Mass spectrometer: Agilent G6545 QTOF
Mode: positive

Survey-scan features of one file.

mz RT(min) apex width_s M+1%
335.258 10.28 3.9e3 8 -
595.472 10.28 3.5e3 7 -
603.519 10.29 9.6e3 4 39
757.525 10.29 3.4e3 7 52
530.432 10.30 5.7e3 5 48
103.956 10.30 4.6e3 17 -
497.258 10.30 3.8e3 7 67
965.549 10.31 4.4e3 8 105
999.510 10.31 3.5e3 9 -
995.641 10.31 3.0e3 5 69
547.458 10.32 4.2e3 4 41
423.251 10.33 4.4e3 3 30
466.411 10.33 3.8e3 13 -
408.369 10.33 5.0e3 10 28
436.400 10.33 2.9e3 12 30
718.546 10.33 2.8e3 6 48
518.377 10.34 4.3e3 3 32
582.406 10.34 3.9e3 11 -
422.384 10.35 4.5e3 11 30
540.450 10.35 3.5e3 12 31
589.423 10.35 3.3e3 8 33
560.386 10.36 1.2e4 7 42
394.310 10.36 6.5e3 3 30
452.395 10.36 6.1e3 11 -
545.351 10.36 5.7e3 6 -
487.297 10.36 5.2e3 7 -
670.526 10.36 3.5e3 3 41
546.364 10.36 2.9e3 6 30
384.326 10.37 3.4e3 4 33
692.545 10.37 2.8e3 5 44
660.426 10.38 1.3e4 3 46
141.139 10.38 6.9e3 12 -
588.418 10.38 6.4e3 8 -
429.319 10.38 4.6e3 8 37
563.364 10.38 4.6e3 3 43
522.597 10.38 3.9e3 12 48
550.629 10.38 3.7e3 9 48
510.437 10.38 2.9e3 15 37
504.324 10.38 2.9e3 6 39
220.206 10.38 1.8e4 10 17
376.262 10.38 9.1e3 10 -
396.326 10.38 4.2e3 3 43
496.421 10.38 3.7e3 12 44
438.379 10.38 3.2e3 12 -
449.348 10.39 4.6e3 12 31
482.406 10.39 4.2e3 10 27
526.432 10.39 3.4e3 11 -
419.299 10.39 3.2e3 9 -
393.286 10.39 3.0e3 11 -
453.785 10.39 2.9e3 7 -
402.292 10.40 5.3e3 4 38
598.437 10.40 4.8e3 10 -
102.128 10.41 1.2e4 12 -
399.308 10.41 3.1e3 9 33
279.094 10.42 4.1e3 10 -
628.411 10.42 3.3e3 11 -
243.885 10.43 9.5e3 10 -
443.335 10.43 4.9e3 10 28
245.880 10.43 4.0e3 9 -
612.417 10.44 1.6e4 7 -
646.422 10.44 2.9e3 12 48
630.427 10.45 9.7e3 8 47
566.411 10.45 9.4e3 10 -
601.423 10.45 5.3e3 11 -
565.404 10.45 3.5e3 8 -
541.404 10.45 3.0e3 7 56
599.441 10.46 1.5e4 7 -
708.540 10.46 9.0e3 3 44
934.411 10.46 5.7e3 4 52
640.436 10.46 5.6e3 7 45
806.577 10.46 5.6e3 3 51
629.420 10.46 5.1e3 8 -
549.409 10.46 3.9e3 7 55
657.417 10.46 2.9e3 7 44
783.501 10.47 5.4e3 3 47
700.536 10.48 7.8e3 6 45
682.525 10.48 4.1e3 6 53
722.518 10.48 3.1e3 5 51
834.486 10.48 2.8e3 10 45
570.509 10.49 2.0e4 9 -
756.550 10.49 3.4e3 10 -
778.624 10.50 6.6e3 9 29
760.523 10.52 3.2e3 8 -
984.662 10.54 1.3e4 6 59
571.513 10.54 8.0e3 9 -
312.326 10.55 9.2e3 4 26
615.493 10.55 4.0e3 14 45
488.343 10.55 2.9e3 4 32
777.620 10.56 1.4e4 9 -
961.586 10.57 1.9e4 6 55
956.631 10.57 4.4e3 7 53
396.326 10.57 3.2e3 3 37
419.316 10.58 5.8e3 5 31
692.546 10.58 3.6e3 4 56
708.512 10.60 4.2e3 3 49
833.589 10.61 5.2e3 2 55
1080.798 10.61 3.4e3 2 66
869.372 10.68 3.7e3 4 66
837.457 10.69 3.7e3 8 53
914.430 10.70 5.8e3 4 59
833.589 10.72 4.1e3 5 64
794.567 10.72 2.9e3 4 -
799.524 10.72 6.0e3 5 22
397.383 10.74 3.4e3 3 30
728.589 10.74 3.4e3 4 46
816.641 10.74 2.9e3 5 48
716.561 10.75 1.1e4 9 30
708.512 10.75 1.0e4 8 48
631.552 10.77 6.5e3 6 50
743.014 10.77 3.6e3 7 96
684.550 10.78 3.4e3 7 42
575.489 10.78 2.9e3 6 35
776.473 10.79 5.9e3 7 42
772.607 10.79 4.8e3 8 -
759.609 10.80 1.4e4 7 48
534.488 10.81 5.2e3 8 39
742.513 10.81 4.3e3 6 -
552.498 10.82 4.6e3 8 38
916.402 10.83 2.9e3 7 61
977.525 10.88 3.4e3 8 54
591.498 10.90 8.7e3 8 44
943.565 10.91 3.2e3 6 101
486.266 10.91 3.1e3 7 56
932.630 10.92 1.2e4 8 55
939.592 10.93 8.4e3 9 28
986.676 10.93 5.8e3 9 69
670.560 10.94 6.2e3 9 43
963.601 10.95 7.2e3 7 59
668.546 10.96 1.2e4 5 46
698.557 10.97 4.5e3 5 45
615.498 11.02 1.2e4 7 43
835.604 11.02 6.7e3 8 59
805.512 11.02 2.9e3 7 -
806.513 11.02 2.9e3 6 65
850.638 11.03 5.1e3 7 58
716.567 11.06 1.0e4 14 -
825.617 11.06 3.4e3 7 -
806.013 11.06 3.1e3 7 -
668.546 11.09 1.0e4 6 41
676.551 11.09 5.2e3 11 51
979.400 11.09 3.0e3 8 61
825.549 11.11 2.8e3 5 61
820.593 11.13 3.9e3 10 55
797.517 11.15 4.5e3 12 58
750.558 11.16 2.9e3 26 51
738.549 11.16 1.5e4 7 46
717.570 11.16 4.9e3 14 -
698.557 11.16 4.2e3 6 35
650.535 11.18 3.0e3 6 60
974.676 11.19 4.6e3 7 58
951.601 11.20 1.4e4 7 57
772.359 11.23 3.2e3 7 -
787.532 11.24 4.9e3 6 51
810.604 11.24 4.0e3 6 47
570.509 11.25 1.9e4 6 37
592.491 11.25 4.1e3 7 -
815.528 11.26 9.6e3 7 51
668.546 11.27 5.7e3 5 47
838.604 11.27 4.9e3 6 55
812.588 11.28 6.2e3 5 -
789.512 11.29 1.3e4 5 50
934.646 11.37 6.9e3 9 58
487.274 11.37 3.2e3 9 -
568.427 11.37 3.0e3 15 50
610.624 11.43 3.6e3 29 -
582.593 11.46 4.2e3 17 41
796.593 11.51 1.1e4 10 55
837.619 11.51 4.5e3 10 53
617.514 11.52 3.1e3 9 48
852.652 11.54 3.3e3 9 -
988.693 11.56 1.3e4 10 58
770.577 11.56 4.0e3 9 52
960.661 11.58 4.9e3 12 67
652.551 11.64 7.0e3 13 -
890.553 11.66 3.5e3 8 53
653.555 11.66 3.0e3 13 -
889.548 11.69 3.2e3 9 -
554.514 11.76 6.6e3 7 40
576.496 11.77 3.0e3 8 -
953.615 11.77 2.8e3 10 61
594.507 11.80 3.7e3 7 35
572.525 11.81 5.9e3 9 39
786.572 11.87 3.6e3 9 49
814.604 11.88 1.0e4 8 55
817.543 11.94 3.5e3 18 -
789.549 11.98 3.1e3 8 46
621.386 12.00 7.0e3 7 38
429.373 12.12 4.8e3 8 38
941.617 12.13 1.0e4 10 52
637.480 12.15 1.9e4 6 42
660.556 12.16 4.7e3 6 -
652.449 12.17 1.0e4 7 49
680.480 12.17 5.2e3 8 44
631.491 12.20 4.6e3 10 -
654.566 12.20 4.5e3 10 50
778.552 12.24 1.5e4 9 -
905.575 12.25 3.6e3 12 -
967.632 12.27 1.3e4 13 55
800.624 12.27 9.4e3 7 45
779.555 12.27 4.7e3 9 23
826.640 12.32 4.9e3 9 49
